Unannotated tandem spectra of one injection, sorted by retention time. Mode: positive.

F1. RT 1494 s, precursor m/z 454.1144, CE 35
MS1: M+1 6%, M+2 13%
Product m/z	179.1196	202.0854	219.1638	251.0455	308.1201	324.8906	348.1036	378.9619	380.1927	435.9812
RelativeIntensity	9	7	100	12	9	41	59	7	5	3

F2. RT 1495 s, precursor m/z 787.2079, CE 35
Product m/z	287.2049	624.3862	625.6951	690.7394	740.3625	748.0157	754.2776	763.5491	768.3998	769.1118
RelativeIntensity	45	100	58	25	29	35	38	28	45	42

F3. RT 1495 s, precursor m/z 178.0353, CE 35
Product m/z	88.1122	132.0556	136.9611	145.1420	146.1241	157.0224	159.9700	162.9504	166.0184	169.1351
RelativeIntensity	10	6	6	9	100	68	20	9	23	25

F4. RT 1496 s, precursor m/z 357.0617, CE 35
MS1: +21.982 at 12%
Product m/z	325.0251	339.0455	340.9455
RelativeIntensity	10	100	14

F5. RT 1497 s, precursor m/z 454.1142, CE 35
Product m/z	179.0779	202.0649	219.1571	251.0819	308.1204	324.9676	330.1825	348.1445	378.9230	380.1112
RelativeIntensity	8	9	100	14	9	41	3	60	8	5

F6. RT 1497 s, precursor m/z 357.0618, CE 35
Product m/z	325.1406	339.0000	340.9393
RelativeIntensity	10	100	15

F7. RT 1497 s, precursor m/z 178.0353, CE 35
Product m/z	88.1174	122.0644	132.0174	137.0438	145.1079	146.0845	150.0960	157.1068	160.0945	162.8972
RelativeIntensity	16	6	6	11	18	100	14	87	14	11

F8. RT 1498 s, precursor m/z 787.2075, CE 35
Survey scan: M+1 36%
Product m/z	353.1791	462.6576	624.5676	625.4542	688.8123	730.0165	740.0839	741.0278	743.9249	769.3631
RelativeIntensity	21	29	100	34	16	16	19	24	18	28

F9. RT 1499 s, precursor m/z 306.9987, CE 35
Product m/z	243.9673	261.0608	265.8972	279.0499	279.9283	282.9113	283.7644	288.3162	289.0891
RelativeIntensity	3	5	100	2	2	2	4	3	3

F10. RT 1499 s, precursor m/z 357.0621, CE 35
Product m/z	325.0029	339.0909	341.0664
RelativeIntensity	11	100	15

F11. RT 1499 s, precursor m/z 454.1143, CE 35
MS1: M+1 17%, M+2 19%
Product m/z	179.1207	202.0923	219.2029	251.1033	308.1040	324.9767	348.1699	378.9677	436.1016	440.0358
RelativeIntensity	12	6	100	8	11	41	60	11	5	10

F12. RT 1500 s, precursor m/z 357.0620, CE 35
Product m/z	324.9758	339.0885	341.0130
RelativeIntensity	11	100	15

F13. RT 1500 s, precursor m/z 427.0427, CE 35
Product m/z	265.1538	278.1543	325.0948	383.0853	394.9844	396.0592	408.3158	409.1828	410.9239	411.9866
RelativeIntensity	5	7	4	9	7	4	8	20	100	6

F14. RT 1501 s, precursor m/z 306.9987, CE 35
Product m/z	129.9037	223.1609	242.7378	260.9999	262.9547	265.8916	278.8813	279.8901	289.1536	291.1102
RelativeIntensity	9	8	8	22	9	100	9	12	17	7

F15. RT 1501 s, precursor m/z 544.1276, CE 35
Product m/z	179.1232	215.0293	219.0550	294.9890	348.0945	393.0511	411.0247	422.0212	453.9783	486.0567
RelativeIntensity	4	6	10	8	100	9	4	6	34	3

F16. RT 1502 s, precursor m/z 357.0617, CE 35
Product m/z	325.0252	339.0509	340.9748
RelativeIntensity	11	100	13

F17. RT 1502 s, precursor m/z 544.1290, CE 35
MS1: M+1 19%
Product m/z	215.0072	219.1061	294.9437	348.1200	393.1152	410.9836	421.9531	454.0348	460.7881	486.0800
RelativeIntensity	7	8	8	100	9	4	6	42	3	3

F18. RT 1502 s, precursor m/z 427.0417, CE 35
Product m/z	278.1227	367.2793	381.1388	383.0396	384.0545	395.0163	398.4667	409.2934	411.0564	412.2482
RelativeIntensity	11	3	4	5	3	7	3	9	100	4

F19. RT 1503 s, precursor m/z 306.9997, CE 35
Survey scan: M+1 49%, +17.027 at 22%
Product m/z	261.1896	265.8307	282.9111	283.7732	289.1077
RelativeIntensity	3	100	2	4	5

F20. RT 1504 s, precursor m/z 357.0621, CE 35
Product m/z	325.0898	339.0972	340.9889	343.0064
RelativeIntensity	11	100	15	2

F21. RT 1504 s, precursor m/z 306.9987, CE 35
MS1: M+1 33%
Product m/z	261.2493	265.8997	283.7101	289.1344
RelativeIntensity	4	100	6	3

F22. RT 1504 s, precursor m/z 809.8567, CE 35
Product m/z	456.3168	538.2720	665.8582	679.8078	722.4008	727.5631	736.2970	788.0281	792.8018	793.4423
RelativeIntensity	3	3	14	58	17	5	100	20	9	4

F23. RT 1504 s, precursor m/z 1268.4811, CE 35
Product m/z	757.2880	911.1786	943.1670	1073.2856	1081.1965	1105.2086	1112.2206	1113.2721	1235.2899	1236.2803
RelativeIntensity	24	31	25	38	28	30	32	24	100	68

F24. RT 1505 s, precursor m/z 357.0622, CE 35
Product m/z	325.0360	339.0444	340.9655
RelativeIntensity	11	100	15

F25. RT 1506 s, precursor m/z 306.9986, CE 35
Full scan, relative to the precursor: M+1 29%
Product m/z	244.1720	261.1066	263.0648	265.3236	265.9955	271.1063	279.0072	279.9520	288.2814	289.1635
RelativeIntensity	4	9	6	15	100	4	7	3	3	9

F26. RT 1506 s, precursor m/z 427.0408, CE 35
Product m/z	249.0370	278.2146	366.1898	390.7765	395.0411	403.8370	408.7520	410.1525	410.9875	412.0755
RelativeIntensity	4	12	4	7	5	5	8	15	100	10

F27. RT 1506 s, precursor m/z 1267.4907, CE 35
Product m/z	911.0934	943.0549	958.0521	982.2863	1073.0768	1081.2118	1105.3722	1112.0267	1144.2211	1235.3727
RelativeIntensity	68	23	18	18	33	30	36	24	25	100

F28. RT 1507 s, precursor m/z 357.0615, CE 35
Product m/z	325.0370	339.0725	341.0314
RelativeIntensity	11	100	13

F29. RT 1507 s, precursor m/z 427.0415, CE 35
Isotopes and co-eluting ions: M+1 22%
Product m/z	230.9120	278.2242	373.1855	390.9774	395.0475	396.2677	408.3362	409.0657	410.9408	411.9925
RelativeIntensity	9	9	4	7	4	6	10	14	100	8

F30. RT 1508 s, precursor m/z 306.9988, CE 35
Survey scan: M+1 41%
Product m/z	130.1055	261.1794	263.1188	265.8792	275.2816	278.9681	279.8971	283.9401	288.2015	289.1619
RelativeIntensity	3	6	5	100	3	4	4	5	4	3

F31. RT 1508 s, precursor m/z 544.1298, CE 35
Product m/z	215.0976	219.0745	294.9547	348.1702	393.0927	410.9919	422.0278	454.0359	485.8841	525.8600
RelativeIntensity	5	8	5	100	5	2	8	19	3	3

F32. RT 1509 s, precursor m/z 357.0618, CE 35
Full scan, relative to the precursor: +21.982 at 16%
Product m/z	325.1009	339.0272	340.9599
RelativeIntensity	12	100	15

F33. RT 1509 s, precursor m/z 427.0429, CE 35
Product m/z	231.0161	278.1705	337.0959	372.8068	390.7826	395.0073	408.3609	409.2103	410.8803	411.9416
RelativeIntensity	5	11	7	4	12	8	13	27	100	9

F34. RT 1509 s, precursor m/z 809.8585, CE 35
Product m/z	308.3151	665.7725	679.8416	722.4075	727.6257	736.3694	781.6733	787.8709	793.2115	794.1731
RelativeIntensity	3	12	55	16	5	100	2	21	9	2

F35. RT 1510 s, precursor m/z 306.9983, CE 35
Product m/z	261.0390	265.8918	283.1112	283.7856	289.2086
RelativeIntensity	5	100	3	5	4

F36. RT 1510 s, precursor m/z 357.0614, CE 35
Product m/z	325.0514	339.0164	341.0077
RelativeIntensity	11	100	15

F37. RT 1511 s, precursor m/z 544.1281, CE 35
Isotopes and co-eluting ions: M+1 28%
Product m/z	178.9913	215.0798	219.1491	294.9760	348.0801	393.0872	421.9219	454.0609	485.9039	526.1582
RelativeIntensity	2	2	7	3	100	2	7	18	3	4

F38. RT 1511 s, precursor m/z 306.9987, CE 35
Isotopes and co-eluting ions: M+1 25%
Product m/z	223.0705	243.8951	261.0617	265.2134	266.0664	280.1930	288.1994	289.1715	290.9329	292.0036
RelativeIntensity	24	16	20	64	100	16	22	52	18	53

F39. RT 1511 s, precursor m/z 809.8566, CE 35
Product m/z	308.2038	456.2711	665.7799	671.1193	679.8615	722.3885	727.5110	736.3605	787.9400	793.0831
RelativeIntensity	3	3	13	3	55	15	5	100	17	8

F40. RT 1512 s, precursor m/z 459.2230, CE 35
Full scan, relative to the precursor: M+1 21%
Product m/z	175.1833	193.2465	211.0923	393.0183	399.1145	413.1876	423.2284	440.9312	442.9834	443.9770
RelativeIntensity	18	17	100	16	15	10	23	77	68	20

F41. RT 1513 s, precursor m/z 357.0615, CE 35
Product m/z	325.0534	339.0611	340.9549
RelativeIntensity	11	100	13

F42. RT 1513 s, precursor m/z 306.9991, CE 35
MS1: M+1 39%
Product m/z	261.1115	262.9597	265.0065	265.9245	278.9021	279.8618	288.3452	289.1971	290.9617	292.8491
RelativeIntensity	19	37	26	100	40	17	27	40	15	13

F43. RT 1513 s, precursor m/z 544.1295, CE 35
Product m/z	215.0791	219.0968	294.9690	348.0663	393.1227	422.0787	428.8636	453.9889	460.9727	526.2250
RelativeIntensity	7	8	15	100	6	10	5	16	7	5

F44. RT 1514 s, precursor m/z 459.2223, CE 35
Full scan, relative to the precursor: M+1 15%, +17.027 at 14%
Product m/z	193.1696	211.1767	393.1453	398.9558	417.9730	423.1946	430.9518	440.8933	443.0122	444.1106
RelativeIntensity	26	100	11	24	13	26	11	46	41	14

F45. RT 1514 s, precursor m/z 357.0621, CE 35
Product m/z	325.0331	339.0500	341.0527
RelativeIntensity	11	100	14

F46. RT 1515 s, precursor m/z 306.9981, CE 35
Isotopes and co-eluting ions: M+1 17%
Product m/z	202.0971	249.1891	262.9942	266.0382	275.7272	278.9767	283.7683	288.1863	289.1513	291.8811
RelativeIntensity	14	21	40	100	23	63	18	20	55	14

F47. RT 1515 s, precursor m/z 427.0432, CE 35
Product m/z	265.1505	278.1436	287.0672	323.0373	325.2185	337.0384	391.2321	409.0420	410.9535	412.0480
RelativeIntensity	6	9	6	5	4	8	10	36	100	6

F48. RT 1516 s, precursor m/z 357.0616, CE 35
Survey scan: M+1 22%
Product m/z	324.9656	339.0714	340.9796
RelativeIntensity	11	100	14

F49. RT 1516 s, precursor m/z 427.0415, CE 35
Product m/z	278.0761	287.1241	367.0233	380.0625	391.0038	394.9496	408.0995	409.0703	410.9651	412.0445
RelativeIntensity	10	5	4	4	12	4	4	28	100	6

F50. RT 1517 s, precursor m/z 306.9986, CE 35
Product m/z	244.0795	261.0998	263.0560	265.0887	265.9378	278.9651	279.8764	285.3016	289.2177	292.0018
RelativeIntensity	6	12	7	17	100	7	7	8	22	7

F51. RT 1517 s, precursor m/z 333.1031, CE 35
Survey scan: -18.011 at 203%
Product m/z	287.1295	304.0488	305.0545	305.9382	307.8716	314.3368	317.2451	317.9108	323.8591	330.0182
RelativeIntensity	61	15	15	21	37	100	16	40	15	12

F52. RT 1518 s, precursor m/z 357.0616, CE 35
Product m/z	325.0125	339.0296	341.0060
RelativeIntensity	11	100	13

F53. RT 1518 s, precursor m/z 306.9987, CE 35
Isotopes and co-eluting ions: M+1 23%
Product m/z	130.1353	261.1390	265.8469	278.8951	289.2128
RelativeIntensity	2	4	100	2	4

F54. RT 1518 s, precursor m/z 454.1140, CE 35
Product m/z	211.1054	219.1899	251.0960	285.0066	291.1376	305.1828	325.1200	340.0417	378.9781	380.0513
RelativeIntensity	19	12	94	31	16	15	100	17	13	63

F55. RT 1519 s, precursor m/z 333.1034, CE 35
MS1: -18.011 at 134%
Product m/z	250.2801	287.1939	303.2960	304.9595	307.8252	314.1904	315.1034	316.8756	317.9313	329.8852
RelativeIntensity	25	79	25	23	46	81	61	42	100	34

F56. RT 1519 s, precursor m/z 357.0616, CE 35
Product m/z	325.0002	339.0772	341.0544
RelativeIntensity	11	100	14

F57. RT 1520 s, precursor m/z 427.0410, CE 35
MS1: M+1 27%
Product m/z	260.9561	278.0880	295.2829	310.1939	383.0150	390.8236	394.8035	408.8520	410.9273	412.0135
RelativeIntensity	7	12	3	4	3	4	4	20	100	13

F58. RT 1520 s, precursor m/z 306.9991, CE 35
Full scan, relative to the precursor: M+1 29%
Product m/z	249.2145	262.9419	264.8462	266.0303	278.9851	279.9936	288.2023	288.9870	291.1541	297.9588
RelativeIntensity	9	17	15	100	23	13	15	33	9	11

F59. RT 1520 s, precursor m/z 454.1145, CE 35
Product m/z	211.0797	219.0935	251.0407	285.0157	305.1505	325.0259	340.1707	348.0831	378.9742	380.1266
RelativeIntensity	13	51	77	33	13	100	12	23	12	39

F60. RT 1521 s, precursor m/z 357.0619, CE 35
Product m/z	325.0238	339.0436	340.9020
RelativeIntensity	10	100	12

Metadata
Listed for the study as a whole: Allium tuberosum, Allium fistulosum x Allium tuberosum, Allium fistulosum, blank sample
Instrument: LTQ-FT (Thermo Fisher Scientific)
Sample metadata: tissue: leaf; cultivar: Nakamidori; organism: Allium fistulosum x Allium tuberosum
Title: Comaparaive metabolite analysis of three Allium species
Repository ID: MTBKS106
